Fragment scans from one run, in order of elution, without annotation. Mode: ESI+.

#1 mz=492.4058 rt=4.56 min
over 30% at m/z 102.128 / 475.301 / 492.403.
5 to 30% at m/z 307.104 / 363.173 / 419.230.
up to 5% at m/z 60.083 / 74.097 / 101.108 / 149.021 / 167.030 / 251.045 / 307.216 / 383.049 / 391.288 / 409.221 / 419.252 / 419.273 / 419.393.

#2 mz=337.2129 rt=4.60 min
over 30% at m/z 59.063 / 337.211.
up to 5% at m/z 216.949 / 254.150 / 279.090.

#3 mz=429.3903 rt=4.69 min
over 30% at m/z 429.385.
5 to 30% at m/z 383.342 / 394.254 / 411.383.
up to 5% at m/z 59.060 / 59.065 / 88.113 / 97.095 / 107.084 / 109.107 / 111.108 / 137.113 / 137.127 / 151.121 / 173.126 / 176.141 / 179.177 / 193.172 / 286.268 / 309.169 / 412.331 / 412.384.

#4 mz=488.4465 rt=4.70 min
over 30% at m/z 488.441.
5 to 30% at m/z 439.369 / 453.353 / 453.379 / 471.336.
up to 5% at m/z 59.064 / 89.116 / 95.088 / 97.074 / 145.050 / 209.079 / 215.136 / 241.213 / 302.147 / 311.289 / 313.264 / 327.249 / 383.344 / 421.387 / 471.360.

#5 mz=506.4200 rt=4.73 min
over 30% at m/z 88.113 / 433.386 / 506.420.
5 to 30% at m/z 123.116 / 124.118 / 366.338 / 367.342 / 405.394 / 432.394 / 489.317.
up to 5% at m/z 432.372 / 489.430.

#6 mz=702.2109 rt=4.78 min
over 30% at m/z 355.069 / 371.101 / 429.091 / 445.120 / 702.216.
5 to 30% at m/z 184.073 / 223.064 / 267.000 / 281.053 / 297.083 / 341.017 / 667.176.
up to 5% at m/z 149.043 / 207.032 / 315.094 / 369.231 / 391.287 / 517.474 / 519.132 / 651.125 / 651.150 / 667.477.

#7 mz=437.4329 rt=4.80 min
over 30% at m/z 149.024 / 377.132 / 420.322 / 437.436.
5 to 30% at m/z 71.088 / 88.115 / 127.148 / 150.026 / 217.053 / 261.042 / 276.170 / 294.181 / 378.128 / 392.292 / 419.391.
up to 5% at m/z 59.065 / 85.105 / 128.152 / 280.164 / 354.205 / 405.359 / 419.435.

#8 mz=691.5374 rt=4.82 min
over 30% at m/z 301.141 / 413.267 / 691.533.
5 to 30% at m/z 184.073.
up to 5% at m/z 576.518.

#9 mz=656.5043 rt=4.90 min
over 30% at m/z 383.252 / 467.369 / 591.372.
5 to 30% at m/z 155.104 / 266.172 / 280.996 / 309.042 / 313.265 / 378.140 / 450.916 / 579.330 / 621.444 / 621.471 / 639.409 / 639.470 / 639.499.
up to 5% at m/z 59.059 / 88.114 / 95.089 / 621.497 / 621.553.

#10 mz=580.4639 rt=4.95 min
over 30% at m/z 580.462.
5 to 30% at m/z 301.140 / 302.146.
up to 5% at m/z 59.062 / 104.108 / 184.072 / 281.247 / 545.441 / 545.501 / 562.518 / 563.478 / 578.628.

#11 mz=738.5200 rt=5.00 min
over 30% at m/z 184.073 / 311.258 / 313.274 / 721.501.
5 to 30% at m/z 185.076 / 285.241 / 339.290 / 375.254 / 549.485 / 597.486 / 685.486 / 703.486 / 720.502.
up to 5% at m/z 312.277 / 364.265 / 623.510 / 678.464 / 697.529.

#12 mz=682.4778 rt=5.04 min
over 30% at m/z 623.485 / 682.474.
5 to 30% at m/z 319.234 / 469.480 / 498.492 / 499.488 / 520.484 / 622.488.
up to 5% at m/z 59.063 / 184.074 / 283.263 / 364.260 / 493.461 / 567.493 / 567.527 / 629.520 / 647.437 / 647.493 / 647.553 / 665.424 / 665.464 / 665.549.

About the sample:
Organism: Mus musculus
Genotype: RAGE knockout
Method: QTOF positive mode
Treatment: palmitate + oleate
Material: macrophages
Dataset: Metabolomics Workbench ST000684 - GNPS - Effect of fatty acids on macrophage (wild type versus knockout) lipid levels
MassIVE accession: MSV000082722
